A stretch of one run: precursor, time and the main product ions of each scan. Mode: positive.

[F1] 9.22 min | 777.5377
strong (> 25 %): [777.5325]
weak (≤ 25 %): [775.8403 775.6715 775.5916 775.5229 775.0488 774.5707 774.1068 773.9875 773.8698 756.3246 726.8010 679.9557 608.8826 607.3932 540.8963 472.9098 439.8764 389.7694 375.9922 352.8094 325.2164 239.1638 226.9517 215.1530 200.9537 186.1200 184.8892 158.9623 158.0989 157.1248 124.0926]

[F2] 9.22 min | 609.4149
strong (> 25 %): [609.4188]
weak (≤ 25 %): [606.4115 606.3470 604.9731 604.0226 603.2936 591.1203 590.7228 590.4106 590.0705 589.9476 584.6984 560.9831 498.8238 430.9163 353.3611 311.2238 267.1827 226.9508 216.1468 215.1448 206.1488 200.9514 184.8897 148.9330 81.0337]

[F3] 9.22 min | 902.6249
strong (> 25 %): [902.6296]
weak (≤ 25 %): [900.9471 900.6429 900.1372 899.9576 899.7311 899.6232 899.3063 898.9532 881.6060 881.2883 880.9570 880.6146 880.2780 879.5882 874.6104 874.1059 873.5958 872.5736 858.8354 834.5983 815.0473 787.2592 738.5109 621.4134 587.5542 587.4994 564.3864 430.9128 362.9231 337.1111 294.9393 226.9496 197.1301 162.9997 101.1004]

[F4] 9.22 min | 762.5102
strong (> 25 %): [762.5112 226.9542]
weak (≤ 25 %): [760.8629 760.5768 760.5234 760.4865 760.0361 758.5270 740.0287 739.5374 641.9374 621.4226 583.3931 518.7130 487.3214 380.2748 362.9243 352.7998 337.1037 313.1989 158.9632 157.1247 135.0067]

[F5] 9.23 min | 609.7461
strong (> 25 %): [609.7464]
weak (≤ 25 %): [607.4388 590.7336 590.4016 590.0559 589.7319 574.4356 443.9052 351.2278 337.1048 336.9208 335.1788 287.1849 273.1705 234.8965 233.1719 226.9515 215.1438 186.1245 158.9671 157.1048 124.9838 81.0321]

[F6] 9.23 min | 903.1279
strong (> 25 %): [903.1282]
weak (≤ 25 %): [901.6171 901.1484 900.6759 900.1520 899.9664 899.6035 899.2765 898.9640 881.2798 880.9376 880.6028 880.2887 875.1249 874.6105 874.1001 873.6072 872.5792 872.2221 859.1675 621.4103 621.0415 587.5516 566.8862 458.2758 430.9091 389.2514 362.9219 362.8807 329.1904 320.8553 275.1805 243.9354 226.9498 216.9264 158.9650]

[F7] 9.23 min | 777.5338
strong (> 25 %): [777.5347]
weak (≤ 25 %): [775.8346 775.5444 775.0847 774.5137 774.1458 773.8607 756.5165 748.7188 712.4487 710.6277 681.7351 643.4360 640.7798 639.4114 636.4286 579.1851 556.8663 521.4250 502.9330 472.9131 347.9091 293.1961 263.2367 244.8523 235.1517 232.9111 226.9479 215.1647 200.9479 200.1226 185.8909 161.0822 158.9621 99.0836]

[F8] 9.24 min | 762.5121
strong (> 25 %): [762.5079]
weak (≤ 25 %): [760.5294 760.4739 760.0355 757.2068 727.4618 727.4184 639.6212 556.7687 447.2883 441.3100 430.9083 402.9419 362.9286 352.8087 325.2140 302.2088 284.8105 226.9500 216.9285 184.8896 157.1237 90.9778]

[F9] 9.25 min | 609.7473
strong (> 25 %): [609.7517]
weak (≤ 25 %): [607.4351 604.4598 603.2026 590.3997 590.0670 552.9230 504.3813 487.3270 422.2918 371.2321 302.7109 273.1917 273.1712 267.1796 247.8352 244.1730 226.9507 186.1244 175.1331 81.0332]

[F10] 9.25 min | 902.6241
strong (> 25 %): [902.6262]
weak (≤ 25 %): [900.6570 900.1364 900.0822 899.6243 899.2842 899.0851 898.6077 891.5233 881.6259 880.9426 880.6089 880.2778 879.9318 878.6104 874.1001 873.6116 872.5831 822.9666 815.0558 621.4257 603.4003 587.5513 563.3842 505.3363 457.8387 430.9100 404.8183 389.2578 362.9278 252.8778 226.9491 213.1073 175.1402 158.9645 90.9765]

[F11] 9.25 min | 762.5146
strong (> 25 %): [762.5107]
weak (≤ 25 %): [760.5425 760.0399 759.8428 758.5206 750.9285 741.9911 740.5139 740.0228 739.5231 554.3671 505.3297 489.8936 447.3130 438.2839 430.9171 390.2631 380.2549 371.2408 352.7962 307.1722 226.9469 216.9243 186.1249 164.9203 157.1222 117.0928 101.0702 90.9755]

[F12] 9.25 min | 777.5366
strong (> 25 %): [777.5378]
weak (≤ 25 %): [775.5422 775.0481 774.5344 771.3766 765.1371 759.4651 756.5074 727.2187 726.1577 641.8475 621.4114 611.2232 527.3457 521.2986 505.9261 472.9067 466.5503 437.2683 434.7941 352.8907 326.8903 274.1647 226.9514 215.1274 164.9173]

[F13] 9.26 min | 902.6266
strong (> 25 %): [902.6254]
weak (≤ 25 %): [900.6525 900.5618 900.1441 899.9432 899.6407 899.2808 898.8907 884.9573 880.9440 880.5972 880.3044 878.6041 874.1155 873.5952 873.0676 872.5968 851.5301 842.2741 815.0408 679.4585 623.4247 603.4048 566.8838 563.3807 560.5236 505.3423 445.2762 430.9162 362.9283 313.2003 273.1891 226.9521 158.9663 157.1179 117.0911]

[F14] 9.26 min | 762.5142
strong (> 25 %): [762.5139]
weak (≤ 25 %): [760.5376 760.0380 740.0124 739.5082 727.9978 556.8607 556.7603 554.3808 544.3704 525.3597 447.2931 438.7942 430.9102 364.2471 352.7990 293.2103 226.9510 216.9232 164.9189 158.9634 157.1213 101.0716]

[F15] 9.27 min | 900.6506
strong (> 25 %): [900.6520 880.6232 880.3054 872.5887 430.9124 226.9514 158.9626]
weak (≤ 25 %): [899.1472 898.5450 897.6670 881.5944 881.2780 880.2605 873.5969 867.2903 841.7047 756.3407 737.4974 621.4235 563.3826 505.3469 447.2916 371.2491 329.2421 320.8611 292.1472 227.9578 216.9236 200.9529 117.0892 99.0763]

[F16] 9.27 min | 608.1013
strong (> 25 %): [605.4384 605.3850 599.3571 597.5066 554.8775 487.3266 467.3235 404.9075 380.2441 337.0912 267.1713 247.8293 226.9451 219.2565 186.1227 117.0913 99.0791]

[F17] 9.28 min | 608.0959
strong (> 25 %): [606.4136 605.3768 505.3095 467.3075 447.2903 438.7968 313.1977 273.1920 247.8286 226.9572 200.9490 164.9157 135.0036 117.0878]

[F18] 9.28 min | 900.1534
strong (> 25 %): [900.1542 880.9296 226.9542 158.9629]
weak (≤ 25 %): [898.6038 894.6168 891.6506 881.2970 880.6232 880.2753 872.5682 854.5873 854.1891 853.5771 842.2632 815.5507 737.5216 679.4641 661.4487 621.4210 619.4151 564.4008 505.3444 447.2926 200.9516 124.1143 90.9757 81.0308]

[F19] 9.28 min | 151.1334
strong (> 25 %): [151.1308 135.1044]
weak (≤ 25 %): [136.1082 134.0977 120.0790]

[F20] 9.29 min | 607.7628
strong (> 25 %): [605.4060 605.3739 604.4039 603.4064 563.3806 505.3379 447.2928 438.2835 380.7498 305.8763 302.2106 286.8574 247.8295 244.1602 186.1255 117.0907 99.0797 81.0310]

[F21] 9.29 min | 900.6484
strong (> 25 %): [900.6475 880.9555 872.5801 447.2930 226.9524 158.9628]
weak (≤ 25 %): [899.1437 898.6870 892.1350 880.6168 873.5911 873.0712 795.5545 680.4628 622.4201 621.4288 587.5515 564.3794 563.3809 561.3672 505.3351 487.3226 432.9122 389.2444 372.2338 273.1865 175.1311 117.0917 87.0450]

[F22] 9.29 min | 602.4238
strong (> 25 %): [600.0738 599.3964 505.3325 362.9307 267.1888 244.1637 226.9534 186.1250 177.1287 158.9669 90.9748 81.0320]
weak (≤ 25 %): [600.4183 599.7238 599.3107 586.2017 573.3627 496.3254 467.3061 447.2950 439.3004 400.7650 389.2480 387.2395 380.2426 286.8566 228.8177 215.1479 117.0941 99.0811]

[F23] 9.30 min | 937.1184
strong (> 25 %): [903.6262 903.1294 902.6265]
weak (≤ 25 %): [918.9753 904.6675 904.6416 904.1332 902.1168 901.6234 634.8800 498.8946 430.9204 362.9205 226.9503 184.8845 158.9637]

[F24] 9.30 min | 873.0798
strong (> 25 %): [873.0822]
weak (≤ 25 %): [871.1119 871.0429 870.9445 870.8468 870.6031 870.0981 858.4929 851.0798 850.5792 850.0781 849.5799 828.8194 821.0676 820.5488 791.5314 765.5167 711.6747 711.1804 710.6946 707.4882 634.8895 566.8930 498.8999 473.3054 430.9117 387.2265 347.2195 287.7734 261.1689 256.1283 226.9507 215.1379 200.9518 117.0896 87.0430]

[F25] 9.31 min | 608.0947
strong (> 25 %): [605.4125 605.1689 604.8795 505.3369 496.3222 447.3068 438.7932 409.2612 389.2525 387.2373 364.2492 342.7355 331.2117 306.2077 247.8307 244.1649 186.1207 175.1345 117.0914 81.0308]

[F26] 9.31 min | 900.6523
strong (> 25 %): [900.6436 880.6008 880.2816 872.5846 795.5379 737.5027 679.4664 621.4078 563.3651 505.3359 226.9496 158.9621]
weak (≤ 25 %): [899.1288 898.9626 881.2909 880.9269 873.1011 853.5960 447.2892 445.2744 389.2438 362.9323 352.8954 233.1764 81.0321]

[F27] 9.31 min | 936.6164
strong (> 25 %): [903.6324 903.1220 902.6245]
weak (≤ 25 %): [904.1321 902.1175 901.6063 880.9379 880.2729 430.9149 362.9226 320.8633 226.9513 158.9650]

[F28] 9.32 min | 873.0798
strong (> 25 %): [873.0806]
weak (≤ 25 %): [871.5303 871.2590 871.1004 870.6107 870.3923 870.2413 870.1020 851.0797 850.5795 850.0735 849.5811 849.4799 843.5658 826.5706 821.5568 821.0499 820.5458 805.5320 791.5668 791.5166 762.9335 566.8942 538.3345 498.8965 496.3395 430.9130 429.2825 362.9204 357.1920 241.0978 226.9492 158.9622 99.0832 87.0448]

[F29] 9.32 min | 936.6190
strong (> 25 %): [904.1371 903.6313 903.1280 902.6263 226.9487]
weak (≤ 25 %): [904.6334 902.1140 901.6201 894.1210 634.8809 430.9181 362.9267 158.9632]

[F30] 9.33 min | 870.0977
strong (> 25 %): [870.1031 850.5777 850.0784 849.5768 226.9508 87.0445]
weak (≤ 25 %): [868.5727 868.1196 867.5801 867.4566 866.0864 865.5904 851.0831 849.3887 843.5728 840.1006 836.5885 828.5432 826.5629 821.5819 821.0554 820.5546 807.7674 591.3773 533.3129 508.3606 430.9166 362.9298 357.1917 320.8733 253.8693 252.8734 158.9638 145.0839 99.0739 90.9749]

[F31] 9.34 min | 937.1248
strong (> 25 %): [904.1334 903.6287 903.1276 902.6276]
weak (≤ 25 %): [934.6335 905.6526 904.6291 902.1061 880.9467 880.6080 634.8782 362.9276 226.9500 158.9635]

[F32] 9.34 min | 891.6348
strong (> 25 %): [889.1060 888.6013 888.1035 887.6094]
weak (≤ 25 %): [890.0996 889.6047 887.0882 865.1011 853.5940 796.5398 795.5353 793.5399 737.4964 680.4742 679.4583 621.4116 563.3735 506.3524 505.3375 447.2834 420.8855 418.7925 389.2683 360.2531 352.8047 331.2327 273.1909 244.1657 226.9500 216.9243 215.1423 186.1228 175.1328 157.1225 117.0904 99.0811]

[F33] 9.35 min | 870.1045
strong (> 25 %): [870.0949 850.5740 850.0753 849.5758 821.0563 226.9510 87.0434]
weak (≤ 25 %): [866.5967 866.4590 866.0771 851.9352 851.5767 851.0723 827.5924 821.5621 820.5526 797.5529 702.8699 699.4772 698.9657 591.3718 568.8878 566.8857 498.9238 496.3651 430.9171 429.2856 362.9275 357.1864 284.1637 203.1257 158.9655 145.0846]

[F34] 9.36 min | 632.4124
strong (> 25 %): [610.4222 610.0841 609.7499 609.4171 226.9480]
weak (≤ 25 %): [632.4069 630.1158 629.7601 629.4554 629.4279 629.3685 628.7712 628.6135 611.9534 610.7508 610.3182 609.5052 609.0618 608.7376 602.4119 590.7245 589.3586 527.7856 430.9132 410.4112 371.2383 362.9293 362.8730 326.8933 295.8601 261.1290 242.9234 200.9506 158.9653 123.0419 90.9781]

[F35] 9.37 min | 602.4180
strong (> 25 %): [600.4072 599.7362 599.4006 496.3275 467.3131 447.3039 438.7925 409.2654 389.2515 380.2501 273.1850 247.8308 244.1655 226.9514 215.1438 186.1222 117.0878 90.9768 81.0318]
weak (≤ 25 %): [600.0617 578.9685 505.3325 467.8156 466.3058 438.2872 409.7749 371.2506 368.9555 313.1969 302.7045 248.8379 248.1709 233.1789 158.9633 157.1041 99.0786]

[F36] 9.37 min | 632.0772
strong (> 25 %): [629.0938 610.4146 610.0856 609.7480 609.4134 226.9522 158.9632]
weak (≤ 25 %): [629.7695 629.4265 629.1634 628.7632 610.7399 609.5438 589.3461 565.4371 561.3071 472.2998 362.9238 326.8737 294.9409 227.9594 162.9966 144.9296 138.9644 90.9771]

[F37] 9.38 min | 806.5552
strong (> 25 %): [806.5543 226.9498]
weak (≤ 25 %): [804.8654 804.5264 804.2065 804.0460 803.6103 803.5160 803.3028 802.5823 802.4947 785.5229 783.5265 783.1880 780.4943 768.5141 764.8499 764.5221 763.8857 751.5047 691.0589 566.8813 498.9024 430.9073 420.7919 379.9174 362.9290 362.8514 252.8704 241.2771 226.8995 177.1107]

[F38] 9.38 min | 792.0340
strong (> 25 %): [792.0339]
weak (≤ 25 %): [790.1953 790.0610 790.0099 789.8774 789.5143 789.0560 769.0439 768.5297 766.5366 765.8469 765.1795 764.8503 764.2061 758.0248 756.4980 746.5082 741.5196 739.5047 706.3828 597.0019 488.8766 394.8875 371.2517 326.8877 321.2100 288.1546 268.8513 252.8785 243.9329 226.9523 216.9270 200.9515 185.8908 158.9664 117.0889]

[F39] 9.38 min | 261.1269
strong (> 25 %): [261.1308]
weak (≤ 25 %): [245.1366 205.0954 90.9765]

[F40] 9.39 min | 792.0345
strong (> 25 %): [792.0312]
weak (≤ 25 %): [790.1802 790.0562 789.8547 789.5557 789.0579 788.9966 788.3572 768.5269 767.1635 766.2003 765.1725 764.8887 764.5903 756.9841 756.5047 752.1536 751.9534 750.3302 747.4822 740.4116 681.4655 561.3630 556.8502 545.3774 488.8660 452.8224 420.8851 352.7965 331.1361 315.9549 304.8344 282.8158 264.1957 226.9520 184.8911]

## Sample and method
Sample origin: Homo sapiens
Instrument: maXis
This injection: material: feces
Title: Danone fermentation study
